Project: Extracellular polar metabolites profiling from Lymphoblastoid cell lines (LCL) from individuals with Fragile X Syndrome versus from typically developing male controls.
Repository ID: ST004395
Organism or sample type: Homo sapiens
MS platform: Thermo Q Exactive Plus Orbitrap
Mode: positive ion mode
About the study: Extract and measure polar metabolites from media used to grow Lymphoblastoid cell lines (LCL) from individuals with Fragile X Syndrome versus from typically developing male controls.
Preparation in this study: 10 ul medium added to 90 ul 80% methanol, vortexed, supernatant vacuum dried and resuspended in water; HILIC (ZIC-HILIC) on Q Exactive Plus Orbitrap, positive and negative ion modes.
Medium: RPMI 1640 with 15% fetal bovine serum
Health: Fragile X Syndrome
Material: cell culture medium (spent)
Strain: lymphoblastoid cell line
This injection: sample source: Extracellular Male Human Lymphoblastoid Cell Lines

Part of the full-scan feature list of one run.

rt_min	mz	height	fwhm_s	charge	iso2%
10.29	168.065	4.0e4	168	-	-
10.29	160.152	3.6e4	29	-	-
10.29	165.102	3.6e4	10	-	-
10.29	180.138	3.3e4	17	-	-
10.32	145.051	5.9e4	29	-	-
10.32	159.100	4.2e4	144	-	-
10.32	158.922	3.3e4	22	-	-
10.34	277.102	1.7e5	13	-	-
10.34	233.124	7.5e4	13	-	-
10.34	427.094	4.8e4	13	-	-
10.34	107.061	3.5e4	76	-	-
10.34	173.092	2.5e4	12	-	-
10.37	442.146	3.3e5	13	1	-
10.37	295.093	1.3e5	15	-	-
10.37	370.073	1.0e5	13	-	-
10.37	124.041	7.6e4	42	-	-
10.37	124.076	6.3e4	71	-	-
10.37	258.938	4.3e4	39	-	-
10.37	213.159	4.0e4	60	-	-
10.37	148.087	3.0e4	16	-	-
10.37	198.112	2.9e4	26	-	-
10.39	425.992	5.4e4	12	-	-
10.39	138.102	4.5e4	47	-	-
10.39	108.056	4.1e4	9	-	-
10.39	101.116	3.3e4	74	-	-
10.39	126.074	3.2e4	22	-	-
10.39	96.056	2.9e4	20	-	-
10.39	126.077	2.6e4	15	-	-
10.42	201.984	1.5e5	15	-	-
10.42	220.925	1.0e5	39	-	-
10.42	74.095	8.6e4	28	-	-
10.42	464.128	7.6e4	13	-	-
10.42	272.258	6.0e4	41	-	-
10.42	487.204	6.0e4	13	-	-
10.42	245.947	5.7e4	17	-	-
10.42	174.149	4.1e4	63	-	-
10.42	220.133	3.7e4	160	-	-
10.42	179.126	2.7e4	10	-	-
10.44	198.017	5.7e4	48	-	-
10.44	180.904	4.5e4	35	-	-
10.44	113.103	4.0e4	39	-	-
10.44	709.512	3.7e4	71	-	-
10.44	216.878	3.6e4	22	-	-
10.44	155.047	2.9e4	10	-	-
10.46	134.117	9.1e4	48	-	-
10.46	157.994	4.9e4	86	-	-
10.46	202.107	3.5e4	85	-	-
10.46	130.164	3.0e4	12	-	-
10.49	129.139	9.8e4	19	-	-
10.49	322.873	6.7e4	41	-	-
10.49	284.888	6.3e4	39	-	-
10.49	485.289	4.1e4	137	-	-
10.49	185.184	3.0e4	7	-	-
10.49	502.824	2.4e4	13	-	-
10.51	183.149	4.5e4	51	-	-
10.51	236.149	3.8e4	34	-	-
10.51	110.097	3.8e4	28	-	-
10.51	149.071	3.8e4	19	-	-
10.51	689.208	3.2e4	13	-	-
10.51	170.081	2.8e4	17	-	-
10.54	98.072	1.6e5	76	-	-
10.54	140.082	1.4e5	63	-	-
10.54	76.076	1.3e5	35	-	-
10.54	234.077	1.1e5	65	-	-
10.54	179.118	8.8e4	28	-	-
10.54	192.050	4.3e4	12	-	-
10.54	166.097	4.3e4	48	-	-
10.54	212.212	4.3e4	39	-	-
10.54	186.008	4.1e4	44	-	-
10.54	165.102	3.9e4	47	-	-
10.54	146.092	3.5e4	23	-	-
10.54	163.123	3.4e4	16	-	-
10.54	502.315	3.3e4	39	-	-
10.54	201.160	3.1e4	9	-	-
10.54	316.886	2.4e4	10	-	-
10.56	128.953	2.8e5	29	-	-
10.56	130.123	1.7e5	28	-	-
10.56	339.264	1.0e5	104	-	-
10.56	203.139	5.7e4	13	-	-
10.56	519.370	5.5e4	58	-	-
10.56	152.082	4.8e4	54	-	-
10.56	221.149	4.8e4	10	-	-
10.56	218.984	4.5e4	42	-	-
10.56	223.954	4.0e4	9	-	-
10.56	113.112	3.5e4	7	-	-
10.56	340.884	3.5e4	19	-	-
10.56	240.180	3.4e4	16	-	-
10.56	123.092	3.2e4	79	-	-
10.56	89.073	3.1e4	12	-	-
10.56	165.138	2.3e4	12	-	-
10.59	304.161	3.7e5	12	1	-
10.59	164.930	3.6e5	44	-	-
10.59	172.108	6.8e4	16	-	-
10.59	201.972	6.7e4	36	-	-
10.59	89.108	5.4e4	39	-	-
10.59	88.079	5.1e4	7	-	-
10.59	337.870	4.3e4	31	-	-
10.59	326.143	3.1e4	7	-	-
10.59	153.138	3.0e4	54	-	-
10.59	164.092	2.7e4	10	-	-
10.61	242.642	4.8e4	10	-	-
10.61	192.138	3.4e4	28	-	-
10.61	188.129	3.0e4	61	-	-
10.61	258.156	2.7e4	7	-	-
10.63	186.912	7.3e4	29	-	-
10.63	147.113	5.8e4	17	-	-
10.63	153.066	3.9e4	19	-	-
10.66	146.980	1.5e5	22	-	-
10.66	403.425	7.9e4	22	-	-
10.66	247.140	6.0e4	16	-	-
10.66	144.927	5.7e4	20	-	-
10.66	162.076	4.0e4	26	-	-
10.66	210.196	3.9e4	68	-	-
10.66	324.216	3.9e4	57	-	-
10.66	276.155	3.7e4	9	-	-
10.66	250.050	3.5e4	19	-	-
10.68	204.147	1.3e5	16	-	-
10.68	174.131	3.3e4	28	-	-
10.68	130.154	3.0e4	51	-	-
10.71	158.129	2.6e5	15	-	-
10.71	262.897	9.1e4	7	-	-
10.71	284.879	6.1e4	7	-	-
10.71	197.128	4.6e4	18	-	-
10.71	186.112	3.8e4	47	-	-
10.71	195.113	3.2e4	20	-	-
10.71	126.103	3.1e4	25	-	-
10.71	180.138	3.0e4	45	-	-
10.71	88.087	2.9e4	16	-	-
10.71	192.175	2.2e4	32	-	-
10.73	212.212	3.9e4	26	-	-
10.73	146.092	3.8e4	22	-	-
10.73	241.179	3.7e4	39	-	-
10.73	186.196	3.5e4	53	-	-
10.73	313.175	3.2e4	22	-	-
10.73	185.184	3.0e4	15	-	-
10.76	142.123	1.4e5	70	-	-
10.76	428.275	8.9e4	168	-	-
10.76	710.076	8.7e4	13	-	-
10.76	284.870	6.7e4	10	-	-
10.76	127.123	6.4e4	60	-	-
10.76	183.965	5.9e4	26	-	-
10.76	828.419	2.9e4	9	-	-
10.76	181.097	2.9e4	26	-	-
10.76	117.110	2.6e4	13	-	-
10.78	142.938	2.5e5	29	-	-
10.78	284.196	2.5e5	139	-	-
10.78	267.173	2.3e5	99	1	-
10.78	709.932	7.4e4	12	-	-
10.78	258.110	5.1e4	17	-	-
10.78	162.112	4.3e4	63	-	-
10.78	388.181	4.2e4	23	-	-
10.78	267.062	4.1e4	15	-	-
10.78	108.056	3.3e4	82	-	-
10.78	148.087	3.0e4	29	-	-
10.80	140.118	3.9e5	20	1	-
10.80	214.098	8.0e4	20	-	-
10.80	548.938	6.9e4	19	-	-
10.80	212.084	6.7e4	19	-	-
10.80	213.094	5.5e4	22	-	-
10.80	358.233	4.1e4	61	-	-
10.80	715.037	3.8e4	16	-	-
10.80	154.097	3.6e4	42	-	-
10.80	89.073	3.1e4	52	-	-
10.80	150.027	2.8e4	45	-	-
10.80	188.107	2.8e4	17	-	-
10.80	121.040	2.7e4	16	-	-
10.80	158.912	2.6e4	19	-	-
10.80	204.223	2.5e4	23	-	-
10.83	212.105	7.0e4	12	-	-
10.83	202.997	6.5e4	23	-	-
10.83	277.973	5.8e4	22	-	-
10.83	257.153	5.1e4	17	-	-
10.83	309.111	4.8e4	15	-	-
10.83	210.079	4.4e4	15	-	-
10.83	153.066	3.4e4	15	-	-
10.83	215.094	3.3e4	17	-	-
10.83	759.220	3.2e4	57	-	-
10.85	168.069	2.5e5	17	-	-
10.85	738.113	3.7e4	12	-	-
10.85	192.138	3.2e4	79	-	-
10.85	113.112	2.9e4	26	-	-
10.85	198.079	2.8e4	10	-	-
10.85	184.108	2.5e4	10	-	-
10.85	133.101	2.4e4	10	-	-
10.88	332.115	2.3e5	16	-	-
10.88	452.064	1.6e5	19	-	-
10.88	182.084	5.9e4	19	-	-
10.88	196.064	5.9e4	26	-	-
10.88	191.086	4.2e4	16	-	-
10.88	140.037	3.3e4	32	-	-
10.88	503.867	2.8e4	10	-	-
10.90	91.123	9.7e4	15	-	-
10.90	137.983	5.6e4	15	-	-
10.90	249.071	4.9e4	12	-	-
10.90	311.035	2.9e4	16	-	-
10.90	120.066	2.6e4	23	-	-
10.90	131.081	2.5e4	13	-	-
10.90	211.108	2.0e4	7	-	-
10.93	205.154	3.1e5	23	1	-
10.93	475.140	5.7e4	16	-	-
10.93	184.064	5.2e4	12	-	-
10.93	244.023	3.9e4	22	-	-
10.93	181.988	3.9e4	19	-	-
10.95	166.014	3.9e5	22	-	-
10.95	236.947	5.6e4	23	-	-
10.95	595.089	5.5e4	17	-	-
10.95	130.164	3.0e4	22	-	-
10.95	154.122	3.0e4	9	-	-
10.95	110.097	2.8e4	38	-	-
10.95	279.969	2.6e4	13	-	-
10.95	238.942	2.3e4	16	-	-
10.95	190.050	2.1e4	35	-	-
10.97	198.112	2.6e4	10	-	-
11.00	309.039	3.1e5	20	-	-
11.00	285.963	1.9e5	23	-	-
11.00	428.988	1.5e5	20	-	-
11.00	175.131	3.3e4	15	-	-
11.00	170.081	3.3e4	41	-	-
11.00	278.861	2.9e4	10	-	-
11.00	525.861	2.8e4	7	-	-
11.00	158.081	2.4e4	39	-	-
11.00	167.093	2.0e4	18	-	-
11.02	306.081	2.4e5	10	-	-
11.02	572.014	7.7e4	19	-	-
11.02	260.076	4.6e4	7	-	-
11.02	237.945	4.2e4	22	-	-
11.02	91.095	3.1e4	12	-	-
11.02	152.107	2.8e4	26	-	-
11.02	760.218	2.3e4	19	-	-
11.05	262.887	2.0e5	25	-	-
11.05	405.912	7.7e4	20	-	-
11.05	164.128	7.3e4	32	-	-
11.05	86.084	3.0e4	19	-	-
11.05	188.092	2.4e4	12	-	-
11.07	147.113	9.0e4	13	-	-
11.07	291.975	4.7e4	20	-	-
11.07	224.979	4.5e4	7	-	-
11.07	205.086	2.5e4	15	-	-
11.07	168.138	2.3e4	25	-	-
11.07	129.139	2.2e4	12	-	-
11.07	177.102	2.2e4	23	-	-
11.10	164.920	2.9e5	10	-	-
11.10	262.897	5.5e4	7	-	-
11.10	290.978	3.4e4	13	-	-
11.10	154.122	3.2e4	19	-	-
11.10	278.909	3.1e4	12	-	-
11.12	331.006	1.2e5	16	-	-
11.12	185.184	2.5e4	19	-	-
11.12	203.183	2.3e4	12	-	-
11.12	284.043	2.3e4	7	-	-
11.12	153.091	2.3e4	7	-	-
11.14	289.980	1.7e5	15	-	-
11.14	236.998	1.3e5	16	-	-
11.14	333.002	3.8e4	15	-	-
11.14	387.957	3.8e4	10	-	-
11.14	356.956	3.4e4	12	-	-
11.14	313.175	2.6e4	26	-	-
11.14	220.169	2.4e4	12	-	-
11.14	206.190	2.4e4	29	-	-
11.17	203.006	9.3e4	19	-	-
11.17	236.957	9.3e4	18	-	-
11.17	201.972	4.6e4	16	-	-
11.17	311.962	3.5e4	13	-	-
11.17	368.912	2.9e4	12	-	-
11.17	182.081	2.2e4	19	-	-
11.17	332.330	2.1e4	12	-	-
11.17	610.183	1.9e4	15	-	-
11.19	128.953	3.7e5	18	-	-
11.19	262.906	1.3e5	72	-	-
11.19	220.925	9.6e4	20	-	-
11.19	300.891	5.0e4	16	-	-
11.19	284.888	4.4e4	12	-	-
11.19	223.954	3.9e4	16	-	-
11.19	122.006	3.9e4	12	-	-
11.19	160.097	3.6e4	47	-	-
11.19	183.974	3.6e4	89	-	-
11.19	382.865	3.5e4	16	-	-
11.19	242.907	3.2e4	12	-	-
11.19	222.920	3.0e4	9	-	-
11.19	258.938	2.8e4	18	-	-
11.19	184.889	2.3e4	9	-	-
11.19	223.169	1.8e4	13	-	-
11.22	142.948	3.9e5	105	-	-
11.22	164.930	2.8e5	18	-	-
11.22	186.912	6.5e4	13	-	-
11.22	281.938	2.0e4	9	-	-
11.24	237.954	7.3e4	19	-	-
11.24	144.927	6.1e4	16	-	-
11.24	181.014	3.2e4	22	-	-
11.24	322.873	2.8e4	9	-	-
11.24	180.904	2.7e4	16	-	-
11.24	96.056	2.6e4	13	-	-
11.24	261.120	2.6e4	12	-	-
11.24	216.878	2.5e4	9	-	-
11.24	134.060	2.4e4	13	-	-
11.24	337.871	1.7e4	12	-	-
11.27	138.055	1.8e5	29	-	-
11.27	124.041	7.6e4	70	-	-
11.27	403.425	3.6e4	15	-	-
11.27	124.938	2.5e4	13	-	-
11.27	218.984	2.5e4	9	-	-
11.29	238.952	3.0e4	18	-	-
11.29	120.972	2.1e4	7	-	-
11.29	124.059	2.0e4	12	-	-
11.32	215.157	2.9e4	39	-	-
11.32	115.954	1.9e4	16	-	-
11.34	138.055	1.8e5	73	-	-
11.34	948.325	3.1e4	9	-	-
11.36	233.149	5.3e4	20	-	-
11.36	275.025	3.2e4	12	-	-
11.39	132.981	2.5e4	19	-	-
11.41	658.237	1.4e5	42	-	-
11.41	133.092	1.3e5	9	-	-
11.41	663.452	2.8e4	22	-	-
11.41	190.156	2.4e4	15	-	-
11.41	432.981	2.4e4	12	-	-
11.41	394.984	2.3e4	12	-	-
11.41	371.124	2.3e4	7	-	-
11.44	292.102	3.3e5	44	-	-
11.44	204.087	1.3e5	99	-	-
11.44	121.028	7.5e4	61	-	-
11.44	388.121	6.8e4	15	-	-
11.44	296.074	6.1e4	32	-	-
11.44	441.065	5.0e4	23	-	-
11.44	195.138	2.6e4	41	-	-
11.44	122.060	2.6e4	25	-	-
11.44	235.051	2.3e4	12	-	-
11.44	148.087	1.9e4	16	-	-
11.46	443.060	2.9e4	17	-	-
11.46	113.060	2.3e4	32	-	-
11.49	297.019	1.8e5	31	-	-
11.49	366.139	1.7e5	55	1	-
11.49	186.053	1.2e5	23	-	-
11.49	323.101	1.1e5	16	-	-
11.49	385.133	5.9e4	19	-	-
11.49	309.973	3.4e4	15	-	-
11.49	159.076	3.2e4	28	-	-
11.49	195.113	3.0e4	10	-	-
11.49	498.158	3.0e4	12	-	-
11.49	495.181	2.9e4	23	-	-
11.49	474.312	2.6e4	20	-	-
11.49	407.127	2.6e4	12	-	-
11.49	429.109	2.6e4	7	-	-
11.49	123.044	2.1e4	23	-	-
11.49	96.083	2.1e4	19	-	-
11.51	265.187	1.9e5	17	1	-
11.51	171.053	1.0e5	17	-	-
11.51	196.093	8.9e4	28	-	-
11.51	309.138	8.6e4	22	-	-
11.51	407.114	8.5e4	22	-	-
11.51	156.082	7.2e4	16	-	-
11.51	322.103	7.2e4	17	-	-
11.51	221.149	6.4e4	17	-	-
11.51	133.089	5.3e4	17	-	-
11.51	145.027	4.0e4	22	-	-
11.51	178.058	2.8e4	41	-	-
11.51	168.123	2.7e4	26	-	-
11.51	196.126	2.6e4	20	-	-
11.51	142.142	2.5e4	19	-	-
11.51	385.145	2.4e4	15	-	-
11.51	374.996	2.2e4	16	-	-
11.53	134.094	2.0e5	19	-	-
11.53	275.037	1.9e5	26	-	-
11.53	117.068	1.1e5	15	-	-
11.53	287.156	9.5e4	19	-	-
11.53	344.085	7.3e4	13	-	-
11.53	345.083	6.3e4	19	-	-
11.53	354.205	6.0e4	12	-	-
11.53	463.209	5.3e4	13	-	-
11.53	373.014	4.9e4	23	-	-
11.53	232.038	4.6e4	23	-	-
11.53	231.041	4.4e4	28	-	-
11.53	193.035	4.3e4	25	-	-
11.53	429.096	4.1e4	23	-	-
11.53	151.039	3.4e4	28	-	-
11.53	186.185	2.8e4	25	-	-
11.53	454.155	2.6e4	29	-	-
11.53	209.153	2.5e4	34	-	-
11.53	760.218	2.5e4	36	-	-
11.53	206.067	2.4e4	42	-	-
11.53	175.131	2.4e4	16	-	-
11.53	108.058	2.4e4	17	-	-
11.56	657.234	3.6e5	55	-	-
11.56	191.139	3.5e5	15	1	-
11.56	321.106	2.5e5	19	-	-
11.56	343.088	1.7e5	19	-	-
11.56	74.061	1.6e5	198	-	-
11.56	98.060	1.4e5	20	-	-
11.56	230.043	1.1e5	17	-	-
11.56	275.095	1.0e5	44	-	-
11.56	142.086	9.9e4	25	-	-
11.56	157.097	9.4e4	17	-	-
11.56	163.108	9.3e4	20	-	-
11.56	188.049	4.4e4	23	-	-
11.56	197.044	3.8e4	32	-	-
11.56	659.238	3.8e4	53	-	-
11.56	502.315	3.3e4	29	-	-
11.56	71.063	3.1e4	9	-	-
11.56	505.091	2.8e4	6	-	-
11.56	160.060	2.8e4	13	-	-
